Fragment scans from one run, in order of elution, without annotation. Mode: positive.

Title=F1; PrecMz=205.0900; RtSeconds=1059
#m/z (Th)	norm. int.
205.0860	100
182.9655	5
163.9676	11
104.0706	8
95.0097	3
//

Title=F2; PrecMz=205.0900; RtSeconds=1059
#m/z (Th)	norm. int.
194.0991	6
187.0600	11
177.1852	3
173.2125	2
164.0062	28
149.9587	3
148.9870	100
105.0149	8
104.0459	5
90.8790	3
//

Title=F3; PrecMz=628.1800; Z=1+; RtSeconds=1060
#m/z (Th)	norm. int.
491.0527	6
417.0351	10
402.9818	9
357.0674	100
356.0704	44
355.0698	65
301.0592	6
299.0620	9
285.0096	6
283.0483	9
281.0511	12
239.0766	12
238.0798	9
237.0793	27
223.0807	8
221.0843	18
163.0604	9
149.0447	9
//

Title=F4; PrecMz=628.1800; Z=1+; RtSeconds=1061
#m/z (Th)	norm. int.
611.0212	28
609.8301	5
595.0192	23
579.0134	58
578.3708	16
577.5073	5
371.0977	2
356.9929	100
355.9868	44
354.9599	57
342.3258	10
341.2364	40
313.0670	2
311.0863	2
269.2145	2
238.9985	31
237.9989	18
237.0177	57
//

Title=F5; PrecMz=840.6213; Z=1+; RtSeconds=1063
#m/z (Th)	norm. int.
822.5599	35
820.3790	7
808.2977	13
805.5102	9
804.4878	13
796.6403	4
795.5980	6
793.4783	11
782.4776	28
781.4235	100
780.4907	31
763.4010	5
755.5372	10
657.3803	19
655.5137	8
603.5338	5
502.4252	5
183.9946	4
//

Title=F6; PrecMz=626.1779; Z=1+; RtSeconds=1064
#m/z (Th)	norm. int.
489.0558	4
418.9954	3
415.0369	9
400.9843	9
371.0647	6
355.0699	100
341.0177	2
299.0616	11
285.0096	7
281.0511	14
266.9987	3
239.0951	5
237.0794	24
221.0844	17
163.0604	7
149.0448	7
//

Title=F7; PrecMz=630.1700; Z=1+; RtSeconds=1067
#m/z (Th)	norm. int.
613.2081	16
597.1169	24
581.0423	41
555.5087	13
359.0326	49
358.0667	28
357.0612	59
356.1051	17
355.1001	14
346.2605	22
345.2782	100
341.3567	22
289.2191	29
267.2524	18
239.0728	30
238.1254	19
237.0506	26
163.1311	21
//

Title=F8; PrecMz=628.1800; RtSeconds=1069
#m/z (Th)	norm. int.
491.0542	7
417.0351	10
402.9813	6
373.0609	5
357.0675	100
356.0704	38
355.0699	62
301.0587	7
299.0621	8
283.0486	7
281.0513	10
239.0767	11
238.0804	5
237.0793	22
223.0806	6
221.0843	15
163.0603	8
149.0450	6
//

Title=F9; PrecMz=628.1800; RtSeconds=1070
#m/z (Th)	norm. int.
611.1171	28
610.3779	8
595.1055	34
594.1067	2
578.9351	84
577.4040	7
374.9200	3
356.9986	100
356.0065	40
354.9776	73
342.3171	6
341.2616	27
313.1058	4
311.0156	4
239.0171	39
238.0415	26
237.0176	69
//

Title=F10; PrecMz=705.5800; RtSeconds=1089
#m/z (Th)	norm. int.
186.0776	10
185.0770	25
184.0733	100
124.9998	2
//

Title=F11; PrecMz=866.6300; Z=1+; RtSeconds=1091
#m/z (Th)	norm. int.
848.6483	7
838.2001	2
834.7552	2
830.4429	3
829.5746	6
828.6229	20
809.4501	2
808.5420	100
807.6072	17
806.6437	3
804.5582	2
//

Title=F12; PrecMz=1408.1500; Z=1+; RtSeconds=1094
#m/z (Th)	norm. int.
888.6208	15
887.6400	71
886.6561	53
718.5942	4
717.5771	3
705.5686	18
704.5774	100
703.5910	90
686.5775	4
685.5658	4
//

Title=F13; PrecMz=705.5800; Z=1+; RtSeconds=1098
#m/z (Th)	norm. int.
186.0775	10
185.0767	25
184.0731	100
124.9997	4
//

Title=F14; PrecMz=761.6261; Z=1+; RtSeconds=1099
#m/z (Th)	norm. int.
743.5040	97
732.5108	29
725.5711	43
703.5540	84
702.5562	29
671.4385	13
633.9725	52
621.1335	23
610.1079	37
599.4109	27
579.3621	26
578.5143	17
526.3118	12
523.2961	29
478.3059	13
463.0538	22
339.3709	18
183.9311	100
//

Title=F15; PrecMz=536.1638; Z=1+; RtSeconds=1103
#m/z (Th)	norm. int.
503.1074	4
415.0369	57
359.0288	13
355.0704	3
344.9765	17
341.0176	17
326.9659	11
299.0616	75
281.0512	100
239.0951	5
225.0429	4
223.0638	11
221.0844	15
167.0555	7
149.0448	53
147.0656	13
//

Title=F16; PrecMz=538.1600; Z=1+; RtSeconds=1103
#m/z (Th)	norm. int.
417.0349	84
416.0368	16
361.0266	17
346.9739	29
343.0154	21
328.9627	19
301.0591	75
300.0620	31
299.0615	67
283.0484	100
282.0515	43
281.0511	92
223.0665	14
221.0844	18
151.0415	25
150.0439	14
149.0448	91
147.0655	22
//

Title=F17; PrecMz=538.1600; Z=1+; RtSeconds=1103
#m/z (Th)	norm. int.
521.1036	100
520.2800	16
505.0893	52
504.2281	6
301.0835	3
299.1231	3
283.0686	15
282.0743	6
281.0557	10
//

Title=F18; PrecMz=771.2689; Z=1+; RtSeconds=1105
#m/z (Th)	norm. int.
712.5096	12
711.4681	29
647.5412	2
185.0279	9
184.0510	100
//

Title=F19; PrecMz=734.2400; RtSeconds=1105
#m/z (Th)	norm. int.
685.1529	66
684.1909	8
239.0568	4
238.0620	2
237.1098	5
184.9974	19
184.0357	100
//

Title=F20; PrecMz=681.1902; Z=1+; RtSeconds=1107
#m/z (Th)	norm. int.
355.0696	6
311.0981	6
299.0616	9
297.0464	2
285.0100	3
281.0509	11
239.0951	2
237.0793	100
225.0429	5
221.0844	7
181.0710	5
163.0604	26
149.0448	12
147.0658	2
//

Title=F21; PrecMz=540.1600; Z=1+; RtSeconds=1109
#m/z (Th)	norm. int.
419.0319	88
418.0347	24
417.0339	30
346.9739	14
303.0561	34
302.0593	29
301.0587	87
300.0622	17
299.0614	22
285.0455	39
284.0484	34
283.0480	100
282.0513	29
281.0506	30
223.0797	15
151.0415	40
150.0436	14
149.0447	62
//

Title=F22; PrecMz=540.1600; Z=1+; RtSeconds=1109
#m/z (Th)	norm. int.
523.0067	100
521.8276	6
507.0030	50
506.0017	4
301.0290	3
284.9420	7
284.0612	4
282.9732	13
281.9982	4
280.9881	4
//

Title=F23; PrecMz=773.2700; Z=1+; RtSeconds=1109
#m/z (Th)	norm. int.
756.4448	19
751.5566	7
737.5153	6
714.4832	45
713.4948	49
712.4325	17
648.6908	5
632.6413	6
558.5104	6
555.1622	3
528.3846	7
520.6860	5
388.3361	9
385.3774	7
246.9953	4
186.0572	8
185.0253	39
184.0427	100
//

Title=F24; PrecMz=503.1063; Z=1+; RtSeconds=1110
#m/z (Th)	norm. int.
415.0366	54
359.0286	17
344.9762	38
341.0175	22
326.9655	26
299.0614	63
281.0510	84
239.0948	9
225.0420	2
221.0842	25
167.0554	15
149.0447	100
147.0655	27
//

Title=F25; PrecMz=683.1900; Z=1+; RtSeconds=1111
#m/z (Th)	norm. int.
640.5269	9
542.5544	7
461.1974	10
459.2418	4
387.1694	3
385.1715	5
357.1772	3
313.1611	5
312.2390	3
311.1452	10
281.0692	4
239.1113	39
238.1924	26
237.0579	100
207.0442	3
165.1322	3
164.0898	5
163.0216	13
//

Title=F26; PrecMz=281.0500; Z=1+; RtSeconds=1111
#m/z (Th)	norm. int.
266.8690	43
265.1098	82
263.0717	100
256.0023	12
255.1556	59
252.1336	58
251.1310	13
245.2815	58
236.9493	13
222.8725	20
221.1860	18
207.1603	48
205.1151	67
189.1117	13
148.9228	18
73.0393	45
//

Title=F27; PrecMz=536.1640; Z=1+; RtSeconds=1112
#m/z (Th)	norm. int.
503.1080	3
415.0366	57
359.0285	12
355.0695	2
344.9763	18
341.0174	16
326.9654	11
299.0614	76
281.0510	100
239.0950	4
225.0426	4
223.0636	12
221.0842	15
167.0554	7
149.0447	53
147.0656	14
//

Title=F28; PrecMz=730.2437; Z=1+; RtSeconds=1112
#m/z (Th)	norm. int.
711.5090	2
681.0996	100
311.0301	3
237.0385	16
184.0011	21
//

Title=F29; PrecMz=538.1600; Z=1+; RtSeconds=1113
#m/z (Th)	norm. int.
417.0351	96
415.0360	15
361.0255	18
346.9736	22
343.0153	22
328.9638	17
301.0589	77
300.0617	28
299.0612	66
283.0482	100
282.0516	40
281.0508	87
223.0654	15
221.0844	17
167.0556	13
151.0415	21
149.0448	93
147.0654	21
//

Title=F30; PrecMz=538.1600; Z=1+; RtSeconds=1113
#m/z (Th)	norm. int.
521.0786	100
520.2567	8
505.0651	44
504.4065	5
301.0935	4
298.9357	3
283.0798	15
282.0317	6
281.0403	10
//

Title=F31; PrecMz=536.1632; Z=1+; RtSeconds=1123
#m/z (Th)	norm. int.
415.0368	38
359.0288	11
355.0697	4
344.9765	24
341.0176	14
326.9659	16
299.0617	75
281.0512	100
239.0949	5
225.0426	6
223.0638	10
221.0844	16
167.0555	8
149.0448	58
147.0656	15
//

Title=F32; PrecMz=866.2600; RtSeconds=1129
#m/z (Th)	norm. int.
831.1539	53
817.1536	100
816.0521	17
808.6010	34
579.1318	17
505.1367	38
504.0735	21
447.1876	24
445.1015	21
431.0673	17
430.0710	16
373.0480	22
371.1784	18
357.0417	76
356.0762	63
355.1221	93
341.0526	16
281.0757	17
//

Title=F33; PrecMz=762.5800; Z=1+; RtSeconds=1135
#m/z (Th)	norm. int.
187.0812	11
186.0776	49
185.0768	44
184.0732	100
124.9996	4
//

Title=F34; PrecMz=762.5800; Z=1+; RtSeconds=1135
#m/z (Th)	norm. int.
498.4214	2
188.1392	2
187.0297	15
186.0352	62
185.0335	64
184.0157	100
//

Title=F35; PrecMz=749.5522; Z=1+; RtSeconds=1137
#m/z (Th)	norm. int.
731.5553	43
668.6793	11
621.1074	25
608.9023	7
608.2747	4
577.6660	5
502.1784	6
478.4708	5
391.2784	100
390.2707	82
389.1752	55
388.2678	23
362.2357	21
361.3301	13
360.1927	53
359.3492	6
185.1548	9
184.0481	21
//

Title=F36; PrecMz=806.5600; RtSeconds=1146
#m/z (Th)	norm. int.
806.5668	41
747.4934	63
623.5012	100
601.5194	28
465.2376	3
184.0733	16
146.9818	52
//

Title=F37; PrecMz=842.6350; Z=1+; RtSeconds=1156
#m/z (Th)	norm. int.
783.4957	18
703.6545	5
659.5001	100
637.5241	16
556.1177	5
513.2344	7
479.6657	5
460.4632	5
456.8570	6
437.9536	6
329.1524	5
259.9538	6
256.7844	6
246.1024	5
227.2148	5
184.0730	80
146.9818	43
115.9893	5
//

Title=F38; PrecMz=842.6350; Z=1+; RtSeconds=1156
#m/z (Th)	norm. int.
824.4112	2
784.5285	65
783.4655	100
782.4846	9
659.4594	12
184.0543	4
//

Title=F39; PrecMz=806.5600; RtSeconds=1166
#m/z (Th)	norm. int.
806.5667	39
747.4933	64
623.5012	100
601.5195	26
491.2539	2
184.0733	4
146.9818	45
//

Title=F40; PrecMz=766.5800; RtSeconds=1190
#m/z (Th)	norm. int.
707.4999	12
706.5146	21
625.5267	100
586.5456	3
526.4132	3
184.0191	24
//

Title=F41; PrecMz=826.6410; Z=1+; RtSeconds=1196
#m/z (Th)	norm. int.
808.6346	35
794.7780	27
790.7425	21
768.6603	45
767.5986	100
766.6803	14
764.8226	24
685.3436	14
681.5652	25
652.9543	14
643.7071	13
641.4849	22
571.2314	16
546.3301	15
520.4096	23
490.4007	16
464.3621	37
184.0952	43
//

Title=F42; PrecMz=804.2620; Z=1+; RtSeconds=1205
#m/z (Th)	norm. int.
755.2403	100
754.5590	20
533.1462	5
355.0996	2
311.1389	3
237.1067	30
207.1302	2
//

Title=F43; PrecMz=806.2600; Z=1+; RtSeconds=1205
#m/z (Th)	norm. int.
623.5021	7
313.0958	3
312.0988	2
311.0979	6
239.0759	27
238.0800	28
237.0794	100
223.0639	3
184.0732	6
163.0604	4
146.9817	4
//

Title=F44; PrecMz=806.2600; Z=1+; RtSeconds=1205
#m/z (Th)	norm. int.
757.1664	100
756.1345	25
747.4552	15
623.5239	4
535.1337	3
239.0660	6
238.0897	7
237.0928	19
//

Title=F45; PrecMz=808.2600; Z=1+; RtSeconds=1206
#m/z (Th)	norm. int.
624.5053	6
314.0983	2
313.0953	5
312.0982	3
311.0987	5
241.0721	6
240.0769	15
239.0759	70
238.0798	47
237.0793	100
223.0639	3
184.0731	27
163.0605	4
146.9821	5
//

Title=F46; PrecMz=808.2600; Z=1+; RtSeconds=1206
#m/z (Th)	norm. int.
759.1381	100
757.9355	14
749.5251	2
748.4911	12
624.6896	2
239.0575	8
238.0989	5
237.0640	11
184.0197	2
//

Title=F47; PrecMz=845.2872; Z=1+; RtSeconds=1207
#m/z (Th)	norm. int.
832.6539	3
820.8741	2
786.4858	29
785.5675	100
784.5692	15
756.6504	5
704.4123	3
662.6998	4
661.5311	11
569.4926	2
551.4620	3
465.3471	3
464.5607	5
462.1684	2
184.1170	14
//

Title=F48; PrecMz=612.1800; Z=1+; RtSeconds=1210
#m/z (Th)	norm. int.
417.0346	14
402.9822	18
357.0676	100
356.0704	51
355.0701	71
301.0592	11
299.0620	14
287.0068	15
286.0099	10
285.0098	22
283.0484	13
281.0513	19
266.9991	8
239.0951	12
223.0808	16
222.0853	12
221.0844	39
149.0448	25
//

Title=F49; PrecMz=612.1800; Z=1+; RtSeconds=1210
#m/z (Th)	norm. int.
595.0741	3
579.1016	7
578.0883	3
373.1078	5
372.1032	3
371.1144	4
357.0867	100
356.1060	66
355.1202	79
283.0782	3
282.0837	3
281.0860	5
223.1140	3
222.1229	2
221.0629	5
//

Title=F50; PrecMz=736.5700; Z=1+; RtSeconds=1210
#m/z (Th)	norm. int.
186.0776	10
185.0768	25
184.0732	100
124.9997	3
//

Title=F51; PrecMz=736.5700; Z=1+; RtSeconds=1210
#m/z (Th)	norm. int.
185.9822	10
184.9728	29
183.9760	100
//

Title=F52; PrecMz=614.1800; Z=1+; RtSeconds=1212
#m/z (Th)	norm. int.
419.0326	9
404.9801	13
402.9811	13
359.0650	54
358.0677	50
357.0674	100
356.0702	31
355.0697	20
301.0587	15
287.0066	20
286.0100	9
285.0094	11
283.0480	16
223.0809	25
222.0846	13
221.0842	24
151.0416	11
149.0447	18
//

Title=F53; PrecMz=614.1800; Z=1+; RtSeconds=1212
#m/z (Th)	norm. int.
597.1494	4
580.9305	11
375.1477	3
374.0099	2
373.0234	5
358.9772	65
357.9929	48
356.9996	100
355.9933	25
355.0146	18
282.9829	5
281.9482	2
280.9943	3
223.0495	3
221.0039	2
//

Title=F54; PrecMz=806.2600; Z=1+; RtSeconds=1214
#m/z (Th)	norm. int.
313.0950	3
312.0989	2
311.0981	5
239.0757	28
238.0798	28
237.0793	100
223.0636	3
163.0602	4
//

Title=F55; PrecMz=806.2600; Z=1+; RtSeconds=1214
#m/z (Th)	norm. int.
757.0838	100
756.4183	14
755.2974	4
747.4932	3
535.0856	5
311.1265	2
239.0629	7
238.0742	5
236.9906	19
//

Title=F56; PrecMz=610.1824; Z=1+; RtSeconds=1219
#m/z (Th)	norm. int.
489.0552	3
418.9947	5
415.0369	11
400.9844	14
355.0700	100
344.9766	3
326.9662	2
299.0618	14
285.0097	19
281.0512	19
266.9989	10
239.0951	10
221.0844	30
167.0555	2
149.0448	15
147.0656	4
//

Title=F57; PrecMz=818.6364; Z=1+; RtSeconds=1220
#m/z (Th)	norm. int.
788.5183	2
760.6921	100
759.4307	42
690.5325	3
505.5129	3
184.0666	13
//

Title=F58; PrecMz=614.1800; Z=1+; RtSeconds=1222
#m/z (Th)	norm. int.
419.0320	12
404.9793	20
403.9815	11
402.9817	11
359.0652	57
358.0669	45
357.0674	100
356.0704	27
355.0699	21
301.0589	18
287.0068	35
283.0482	24
268.9958	17
223.0802	33
222.0844	16
221.0845	32
151.0414	16
149.0449	29
//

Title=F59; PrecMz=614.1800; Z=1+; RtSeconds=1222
#m/z (Th)	norm. int.
597.1705	4
581.0898	10
493.1179	3
419.0266	3
375.0677	2
372.9894	5
359.0112	71
357.9990	48
357.0215	100
356.0392	37
354.9988	23
285.0319	3
283.0428	4
223.1130	4
221.0960	5
//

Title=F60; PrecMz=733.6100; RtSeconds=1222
#m/z (Th)	norm. int.
186.0777	11
185.0768	27
184.0732	100
//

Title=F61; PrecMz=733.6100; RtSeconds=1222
#m/z (Th)	norm. int.
715.6252	17
185.9943	9
184.9866	28
183.9831	100
//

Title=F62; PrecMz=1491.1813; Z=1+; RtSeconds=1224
#m/z (Th)	norm. int.
1433.2186	3
944.6646	100
943.7170	82
943.0454	9
884.6481	2
775.7974	5
774.7277	8
761.6077	94
760.5797	85
746.7043	2
745.6062	3
732.5831	48
731.5968	52
730.6473	4
//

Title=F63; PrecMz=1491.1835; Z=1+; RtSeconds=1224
#m/z (Th)	norm. int.
943.4766	100
884.5919	2
774.4652	10
760.4694	95
745.6567	2
731.4753	58
713.4764	3
//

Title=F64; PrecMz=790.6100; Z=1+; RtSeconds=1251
#m/z (Th)	norm. int.
187.0813	9
186.0777	42
185.0769	42
184.0733	100
124.9997	4
//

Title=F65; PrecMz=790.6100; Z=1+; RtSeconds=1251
#m/z (Th)	norm. int.
187.0213	9
186.0322	39
185.0458	39
184.0397	100
//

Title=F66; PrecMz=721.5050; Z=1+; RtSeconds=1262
#m/z (Th)	norm. int.
704.6525	7
703.1332	12
689.7238	6
685.6414	4
668.7884	6
663.5046	11
661.0485	7
597.5911	41
596.6716	21
591.2003	3
588.8521	4
580.6019	10
535.2636	3
512.4463	3
345.0151	5
281.2150	16
269.1431	3
184.0530	100
//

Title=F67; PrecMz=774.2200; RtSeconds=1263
#m/z (Th)	norm. int.
756.8245	2
741.0818	4
731.3889	6
725.1484	4
649.4045	10
633.5055	2
503.0723	15
429.0916	10
385.0858	2
371.0854	3
354.9333	3
311.0128	8
280.9355	5
236.9605	45
222.9378	3
206.9356	3
183.9516	100
//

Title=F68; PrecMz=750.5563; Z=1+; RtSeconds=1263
#m/z (Th)	norm. int.
626.5199	14
625.5169	5
604.5388	10
603.5344	5
387.2889	8
361.2741	5
186.0779	7
185.0770	21
184.0732	100
146.9818	45
124.9996	3
120.9660	2
107.0847	2
95.0854	3
91.0538	2
//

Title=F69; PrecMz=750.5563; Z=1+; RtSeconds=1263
#m/z (Th)	norm. int.
732.5500	7
707.4891	7
706.4218	5
663.4189	13
651.4739	2
626.4998	100
625.5230	78
609.6273	4
604.5658	4
603.5483	2
392.2624	6
390.3697	22
387.2195	8
364.2150	15
361.2410	4
185.0073	7
184.0442	31
//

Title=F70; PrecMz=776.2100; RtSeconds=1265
#m/z (Th)	norm. int.
758.5733	13
743.1413	4
732.4738	10
652.4822	7
651.5695	6
522.4354	6
504.9907	10
504.0926	4
392.3146	21
390.1904	26
387.3036	13
385.2807	6
311.0685	5
239.0376	11
238.0264	10
237.0419	28
185.0025	16
184.0037	100
//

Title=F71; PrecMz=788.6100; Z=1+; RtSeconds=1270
#m/z (Th)	norm. int.
504.3008	3
186.0312	4
185.0370	18
184.0229	100
//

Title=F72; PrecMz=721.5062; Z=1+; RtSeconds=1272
#m/z (Th)	norm. int.
186.0777	15
185.0769	28
184.0733	100
124.9996	3
//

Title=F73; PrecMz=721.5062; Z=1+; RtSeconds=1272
#m/z (Th)	norm. int.
703.7382	2
660.8268	2
597.4628	5
596.5978	4
482.3248	2
481.5074	3
480.3386	6
479.3707	5
185.9537	16
184.9930	29
183.9812	100
//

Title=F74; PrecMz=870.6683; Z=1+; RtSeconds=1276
#m/z (Th)	norm. int.
687.5591	3
606.0237	2
504.9056	2
480.0793	2
467.2322	3
404.9590	3
313.3475	2
262.1685	2
228.0509	2
185.0803	2
184.0731	100
146.9808	3
142.8428	2
101.0314	2
//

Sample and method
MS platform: LTQ Velos ETD
This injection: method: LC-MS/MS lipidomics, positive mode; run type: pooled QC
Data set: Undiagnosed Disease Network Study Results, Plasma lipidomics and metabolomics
